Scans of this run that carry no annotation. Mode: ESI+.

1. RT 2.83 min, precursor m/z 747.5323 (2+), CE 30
103.0749 725
115.1116 141
117.0906 172
129.0906 209
131.0708 97
131.1060 286
133.0855 999
145.1222 574
147.1012 612
159.1372 736
161.1176 126
177.1112 287
189.1477 209
191.1266 442
203.1641 255
205.1427 181
235.1533 163
1342.7566 95

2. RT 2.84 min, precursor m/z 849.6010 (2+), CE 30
117.0905 170
133.0855 999
145.1215 322
147.1005 550
159.1369 981
161.1166 245
177.1112 318
191.1268 433
203.1631 294
205.1425 383
224.9540 177
246.1635 175
503.9989 198
549.4876 378
550.4843 318
576.5007 290
671.6494 248
1369.6549 293

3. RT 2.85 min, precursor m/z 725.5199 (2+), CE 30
101.0593 331
101.0957 442
103.0748 915
115.0748 134
115.1112 203
117.0909 203
129.0906 138
131.1065 203
133.0854 999
145.1218 800
147.1009 538
159.1371 799
177.1109 317
189.1478 212
191.1271 436
203.1640 308
1029.2041 126
1404.2308 126

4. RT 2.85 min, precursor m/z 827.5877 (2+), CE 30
131.1066 238
133.0855 796
143.5084 150
145.1216 556
147.1007 647
148.0253 177
159.1371 999
161.1167 196
177.1109 238
189.1486 223
191.1280 482
203.1641 263
205.1425 264
331.5556 232
909.5289 279
971.4586 295
1126.7921 267
1197.3429 274

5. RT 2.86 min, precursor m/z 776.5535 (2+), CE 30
115.0742 125
129.0898 135
131.1058 232
133.0855 999
145.1210 429
147.1010 564
159.1374 631
161.1174 167
177.1115 178
191.1269 300
203.1633 224
205.1414 207
355.0404 149
627.3243 183
630.8676 140
696.3909 160
1299.8671 186
1412.6857 185

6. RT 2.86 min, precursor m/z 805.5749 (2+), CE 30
131.1059 411
133.0849 918
145.1214 550
147.1006 629
159.1372 999
161.1176 269
177.1113 315
182.3519 209
191.1277 514
203.1631 483
205.1425 219
219.1571 216
307.2186 217
325.1987 235
554.7018 271
699.0071 349
706.9406 295
821.8611 296

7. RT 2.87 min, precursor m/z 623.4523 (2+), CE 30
87.0440 197
87.0805 79
89.0593 999
92.0126 99
101.0593 162
101.0957 218
103.0750 468
115.1113 109
131.1065 139
133.0855 308
145.1223 314
147.1012 241
159.1372 308
161.1168 92
177.1116 125
191.1272 145
203.1644 135
205.1427 71

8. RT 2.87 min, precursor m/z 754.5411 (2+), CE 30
131.1067 218
133.0853 999
145.1225 544
147.1012 733
159.1375 753
161.1174 180
177.1135 143
191.1281 299
203.1646 311
205.1438 212
217.1799 191
354.1912 138
509.0356 136
530.3344 130
873.6124 165
942.4689 146
1088.2053 158
1404.1168 161

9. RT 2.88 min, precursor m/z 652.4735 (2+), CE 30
92.0101 180
101.0595 288
101.0959 556
103.0752 999
115.1117 235
117.0906 194
131.1063 229
133.0855 439
145.1218 724
147.1008 362
159.1376 623
161.1173 194
177.1118 215
189.1476 231
191.1269 205
203.1644 313
205.1424 255
1296.7428 181

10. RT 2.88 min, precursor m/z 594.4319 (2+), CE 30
87.0437 109
87.0803 89
89.0593 999
101.0593 178
101.0958 227
103.0749 359
115.1112 119
131.1065 86
133.0854 434
145.1222 203
147.1007 290
159.1374 197
177.1114 103
191.1269 112
203.1642 103
205.1437 129
788.1462 64
906.6212 62

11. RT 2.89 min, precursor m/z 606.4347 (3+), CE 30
129.0899 176
131.1062 161
133.0859 999
145.1214 252
147.1005 522
153.5154 136
159.1373 282
161.1089 133
176.0322 133
177.1108 469
188.2286 167
191.1268 365
205.1422 215
235.1514 151
235.4051 155
245.0109 140
677.6802 208
1607.0267 278

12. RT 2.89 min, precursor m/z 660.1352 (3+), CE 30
145.1210 999
147.1005 856
159.1365 988
161.1165 513
173.1523 238
177.1106 797
189.1469 484
191.1270 654
192.3276 202
203.1630 461
205.1425 461
221.1378 241
230.4296 216
235.1533 315
355.1891 294
418.4019 260
869.3669 303

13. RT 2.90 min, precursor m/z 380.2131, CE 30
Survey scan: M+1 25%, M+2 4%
60.0807 40
88.1120 21
102.1274 999
279.0934 141

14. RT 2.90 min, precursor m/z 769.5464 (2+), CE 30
110.4637 231
115.1118 215
131.1064 374
133.0857 999
145.1223 362
147.1006 455
147.5950 212
159.1381 437
173.1542 264
177.1125 345
189.1491 284
191.1270 397
239.9044 217
282.5505 303
354.4425 239
406.4872 225
453.3028 252
1052.0928 265

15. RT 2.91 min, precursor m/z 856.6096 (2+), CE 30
119.2977 216
133.0856 999
145.1216 423
147.1013 729
148.3078 257
159.1373 770
161.1176 294
161.2807 250
177.2748 282
203.1643 491
261.1748 315
293.2258 361
317.1985 375

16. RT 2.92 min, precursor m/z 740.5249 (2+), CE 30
103.0751 748
120.8815 263
131.1070 305
133.0857 999
145.1217 579
147.1012 470
152.4565 235
159.1375 488
271.4270 245
301.4927 249
354.4325 270
406.1732 294
838.7189 298

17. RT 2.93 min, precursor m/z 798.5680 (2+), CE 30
126.6653 326
127.2239 391
129.0895 497
131.1052 479
133.0854 714
141.8942 456
145.1209 771
147.1002 463
159.1372 921
187.1597 504
205.1422 531
279.4361 630
353.4627 726
365.9441 698
385.5966 686
633.7333 746
942.1449 839
1497.1934 999

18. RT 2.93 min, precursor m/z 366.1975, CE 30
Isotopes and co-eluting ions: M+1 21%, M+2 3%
88.1119 999
279.0933 423

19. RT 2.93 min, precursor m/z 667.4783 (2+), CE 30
92.0069 468
92.0119 272
100.4247 168
101.0597 287
101.0958 386
103.0750 536
103.7121 164
133.0855 999
145.1216 279
147.1008 548
158.2074 183
159.1375 624
165.9503 171
171.5277 195
177.1118 196
191.1267 264
239.5211 224
772.8029 245

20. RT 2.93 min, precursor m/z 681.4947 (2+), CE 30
101.0592 300
101.0962 288
103.0753 999
131.1060 397
133.0854 694
145.1222 626
147.1007 443
159.1371 753
177.1114 342
184.0734 318
189.1478 191
191.1270 280
203.1635 269
205.1425 234
217.1798 216
561.7125 198
689.8753 185
1185.4857 184

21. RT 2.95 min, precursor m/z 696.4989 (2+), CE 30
101.0593 349
101.0958 266
103.0750 999
127.7352 216
133.0855 982
145.1223 376
147.1014 577
159.1382 687
177.1115 355
191.1270 301
197.5847 209
205.1436 262
258.9865 269
279.3189 208
869.4296 248
918.1224 260
1087.1200 235
1089.0233 237

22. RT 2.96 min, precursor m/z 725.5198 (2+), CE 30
101.0596 435
103.0754 903
115.1117 395
133.0856 999
139.9781 310
145.1223 479
146.6288 262
147.1019 713
159.1374 514
173.1526 303
184.5876 291
262.0424 292
288.4730 332
561.7194 303
743.0267 300
1180.4694 310

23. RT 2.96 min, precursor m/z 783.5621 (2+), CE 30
133.0849 813
142.6022 319
145.1222 392
147.1006 999
159.1373 683
174.1573 381
191.1273 414
205.7947 356
215.2035 402
285.6703 468
295.3324 432
296.4628 413
317.9502 398
318.7112 439
966.1962 658
1081.3616 644
1276.2854 618
1519.8923 666

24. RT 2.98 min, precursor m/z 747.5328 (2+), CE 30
103.0753 658
122.5334 218
131.9713 238
133.0857 999
145.1224 434
147.1013 319
159.1375 617
191.1282 216
378.5844 259
462.6864 251
970.2193 301
1087.3446 336
1388.9965 341
1423.3124 330

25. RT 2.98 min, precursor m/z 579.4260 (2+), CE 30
89.0593 999
92.0097 438
101.0595 245
101.0959 221
103.0678 111
103.0749 559
104.4518 123
115.1119 120
133.0855 322
145.1225 170
147.1013 235
159.1371 285
191.1293 179
205.7791 128
322.1968 125
355.3584 116
865.0298 135
1111.8400 132

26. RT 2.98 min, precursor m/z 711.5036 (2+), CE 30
101.0596 411
101.0958 411
103.0754 759
105.3286 202
115.3111 232
117.0906 355
131.1064 307
133.0857 999
145.1225 515
147.1013 682
159.1376 585
191.1270 331
203.1633 256
291.0531 205
354.3766 230
398.9380 199
861.8775 249
1048.7991 211

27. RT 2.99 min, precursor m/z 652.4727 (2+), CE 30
92.0114 416
92.6539 230
101.0592 245
101.0955 232
103.0754 952
115.1116 364
117.0906 375
131.1060 383
133.0856 999
145.1218 391
147.1013 485
159.1373 765
173.1532 324
177.1125 230
191.1276 257
355.9137 241
1098.3888 314
1160.6031 298

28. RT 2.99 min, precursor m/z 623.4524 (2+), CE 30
87.0437 142
89.0593 999
92.0106 485
101.0601 151
103.0754 521
115.1117 148
127.2886 144
133.0857 420
145.1223 154
147.1013 296
157.8129 157
159.1373 362
161.1166 224
162.7926 158
168.8809 140
177.1125 169
214.5509 144
217.0569 150

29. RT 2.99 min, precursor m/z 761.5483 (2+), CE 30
110.2830 293
111.5463 271
133.0858 635
147.1013 572
151.8090 300
159.1375 999
164.3561 287
173.9505 286
232.6636 350
271.7942 363
544.0883 415

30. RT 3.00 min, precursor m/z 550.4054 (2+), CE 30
87.0806 227
89.0597 999
92.0098 316
100.0757 411
101.0958 218
103.0687 153
103.0751 659
123.5103 152
126.0566 161
133.0857 389
147.1019 178
159.1380 281
173.1532 177
181.0267 305
214.9206 155
280.9402 158
369.1812 504
694.7468 183

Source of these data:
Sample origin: Mus musculus
Mass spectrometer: Thermo Q Exactive Orbitrap
Genotype: wild type
Treatment: branched-chain fatty acid mix (iso-FA 16:0, iso-FA 17:0, anteiso-FA 17:0)
Time: 96 h
Strain: 3T3-L1
Dose: 100 uM
Material: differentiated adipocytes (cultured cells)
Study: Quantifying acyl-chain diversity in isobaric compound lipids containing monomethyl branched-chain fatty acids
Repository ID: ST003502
